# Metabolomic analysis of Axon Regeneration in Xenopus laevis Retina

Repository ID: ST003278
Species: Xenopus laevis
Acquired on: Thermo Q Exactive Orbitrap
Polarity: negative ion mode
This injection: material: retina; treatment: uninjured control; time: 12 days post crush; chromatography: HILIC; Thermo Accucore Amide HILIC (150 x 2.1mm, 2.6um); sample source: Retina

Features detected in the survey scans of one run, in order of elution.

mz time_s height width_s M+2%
168.8354 63 4.0e3 26 -
208.8367 63 3.7e3 27 -
199.7990 65 5.0e3 12 -
158.9901 67 7.5e4 7 -
148.0064 68 5.1e4 19 -
82.9706 68 5.1e4 5 -
226.8012 68 5.0e4 23 -
164.0039 68 4.3e4 10 -
190.9998 68 3.8e4 20 -
180.8990 68 3.4e4 6 -
248.9604 68 3.0e4 4 -
128.9585 68 2.8e4 4 -
135.9699 68 2.2e4 5 -
176.8165 68 2.1e4 27 -
93.0067 68 2.1e4 3 -
191.8544 68 1.8e4 4 -
138.0045 68 1.8e4 6 -
183.8476 68 1.7e4 12 -
146.9376 68 1.7e4 6 -
186.0013 68 1.6e4 7 -
82.9528 68 1.6e4 5 -
316.9480 68 1.5e4 4 -
105.9592 68 1.4e4 8 -
102.9556 68 1.4e4 3 -
182.8960 68 1.3e4 8 -
185.8448 68 1.3e4 12 -
196.9464 68 1.0e4 9 -
192.9283 68 9.8e3 4 -
179.9021 68 8.2e3 6 -
169.8731 68 8.2e3 4 -
110.9745 68 8.0e3 5 -
203.8438 68 7.6e3 16 -
104.9526 68 7.4e3 6 -
188.9325 68 7.3e3 9 -
384.9355 68 6.7e3 12 -
264.9346 68 6.4e3 12 -
238.9315 68 6.2e3 10 -
170.9435 68 6.2e3 15 -
159.8443 68 6.1e3 9 -
342.1194 68 5.6e3 10 -
332.0908 68 5.4e3 16 -
170.8716 68 5.3e3 4 -
187.8625 68 5.1e3 9 -
326.8300 68 5.0e3 14 -
204.7910 68 4.5e3 8 -
207.0116 68 4.2e3 13 -
211.8303 68 4.2e3 9 -
228.8456 68 4.0e3 19 -
257.9190 68 3.9e3 8 -
247.8096 69 1.2e4 23 -
249.8078 69 5.9e3 19 -
158.9901 71 6.8e4 4 -
92.0058 71 4.3e4 4 -
197.9626 71 6.5e3 7 -
160.8456 71 4.3e3 7 -
243.8991 72 2.8e4 4 -
249.8486 72 1.6e4 4 -
240.9018 72 1.5e4 4 -
212.8837 72 7.3e3 7 -
224.8265 73 4.7e4 7 -
187.0413 73 3.0e4 14 -
191.8544 73 2.3e4 5 -
165.0184 73 3.6e3 6 -
135.9699 74 1.4e4 5 -
498.2798 74 7.0e3 17 -
139.0009 75 6.6e4 10 -
138.8591 75 5.8e4 10 -
198.8078 75 5.7e4 6 -
196.8107 75 4.7e4 9 -
164.0039 75 4.5e4 13 -
190.9998 75 3.9e4 9 -
255.8220 75 2.4e4 6 -
257.8191 75 2.3e4 9 -
197.8025 75 1.8e4 17 -
123.9009 75 1.8e4 10 -
197.8035 75 1.7e4 4 -
105.9592 75 1.7e4 5 -
138.0045 75 1.6e4 4 -
195.8055 75 1.6e4 13 -
315.7341 75 9.4e3 20 -
195.8065 75 8.8e3 8 -
313.7363 75 7.4e3 19 -
199.7994 75 7.1e3 10 -
256.0494 75 6.3e3 8 -
309.9583 75 5.0e3 5 -
182.8736 75 4.4e3 15 -
197.7980 75 3.7e3 8 -
123.9101 75 3.6e3 20 -
190.9278 76 7.1e4 5 -
159.8685 76 5.8e4 24 -
107.9926 76 4.9e4 3 -
180.9723 76 4.1e4 4 -
137.0081 76 2.7e4 4 -
128.9585 76 2.4e4 4 -
248.9603 76 2.0e4 4 -
110.9745 76 1.3e4 5 -
102.9556 76 1.2e4 4 -
259.8162 76 1.0e4 6 -
484.2640 76 5.7e3 9 -
226.9781 76 4.6e3 9 -
179.8409 76 3.7e3 9 -
185.8649 77 3.5e4 5 -
144.9908 77 1.4e4 15 -
143.8641 77 1.2e4 15 -
168.8860 79 1.0e4 4 -
165.9021 79 7.3e3 18 -
173.0842 79 7.0e3 8 -
185.8650 80 6.6e4 5 -
198.8078 80 5.7e4 7 56
82.9706 80 4.7e4 8 -
129.9747 80 4.5e4 4 -
197.8891 80 3.4e4 10 -
207.9180 80 3.4e4 4 -
186.0013 80 2.7e4 10 -
128.9585 80 2.5e4 4 -
159.8777 80 2.3e4 7 -
248.9603 80 2.2e4 4 -
213.8826 80 2.0e4 12 -
141.8670 80 1.9e4 14 -
123.9009 80 1.9e4 6 -
253.7725 80 1.7e4 15 -
102.9556 80 1.7e4 4 -
197.8119 80 1.6e4 14 -
255.7706 80 1.6e4 15 -
210.8667 80 1.4e4 7 -
105.9592 80 1.4e4 4 -
161.8748 80 1.3e4 8 -
199.8862 80 1.2e4 12 -
197.9625 80 1.1e4 4 -
119.9458 80 1.1e4 4 -
237.8860 80 1.0e4 9 -
124.9828 80 9.5e3 4 -
312.7312 80 9.4e3 9 -
257.7679 80 8.3e3 21 -
118.0134 80 8.2e3 7 -
314.7289 80 6.8e3 8 -
206.9212 80 6.3e3 6 -
196.8923 80 6.2e3 4 -
310.7333 80 5.0e3 8 -
236.0045 80 5.0e3 7 -
241.8910 80 4.7e3 14 -
267.7480 80 4.7e3 15 -
233.8080 80 4.5e3 12 -
212.8638 80 4.1e3 13 -
154.9227 80 4.0e3 13 -
317.7319 80 3.6e3 7 -
186.8969 83 3.8e4 4 -
186.1029 85 2.3e4 6 -
195.9053 85 1.7e4 7 -
178.9765 85 1.1e4 16 -
172.0832 85 6.0e3 5 -
172.0826 85 4.1e3 8 -
146.9649 86 4.7e4 7 -
82.9706 86 2.8e4 9 -
277.1306 86 1.9e4 13 -
200.1187 86 1.8e4 20 -
137.0081 86 1.5e4 4 -
173.0842 86 9.5e3 7 -
214.8752 86 6.8e3 4 -
102.9556 86 5.7e3 8 -
172.0906 88 5.6e3 32 -
144.9908 90 1.9e4 10 -
220.8139 94 7.2e4 5 -
218.8167 94 6.9e4 5 -
196.8108 94 6.5e4 6 -
215.8800 94 6.5e4 5 -
207.9182 94 6.3e4 3 -
209.8333 94 5.5e4 4 -
248.9604 94 4.8e4 3 -
128.9585 94 4.7e4 3 -
162.9814 94 4.2e4 23 -
159.8778 94 3.8e4 5 -
213.9162 94 3.5e4 4 -
188.8941 94 2.8e4 4 -
316.9479 94 2.6e4 3 -
170.8701 94 2.6e4 4 -
146.9377 94 2.6e4 4 -
159.8859 94 2.2e4 5 -
276.8678 94 2.2e4 5 -
325.1844 94 2.1e4 4 -
122.8929 94 1.9e4 5 -
209.9486 94 1.9e4 4 -
143.8641 94 1.9e4 5 -
176.8166 94 1.9e4 5 -
247.8923 94 1.8e4 4 -
230.7660 94 1.8e4 5 -
311.1687 94 1.8e4 4 -
195.8055 94 1.7e4 9 -
215.8767 94 1.6e4 5 -
196.9465 94 1.5e4 5 -
232.8584 94 1.4e4 5 -
210.8668 94 1.3e4 4 -
223.9116 94 1.2e4 3 -
173.0842 94 1.2e4 4 -
182.8960 94 1.2e4 4 -
199.7994 94 1.1e4 9 -
265.9507 94 1.1e4 4 -
264.9345 94 1.1e4 7 -
161.8843 94 1.1e4 3 -
253.8429 94 1.0e4 7 -
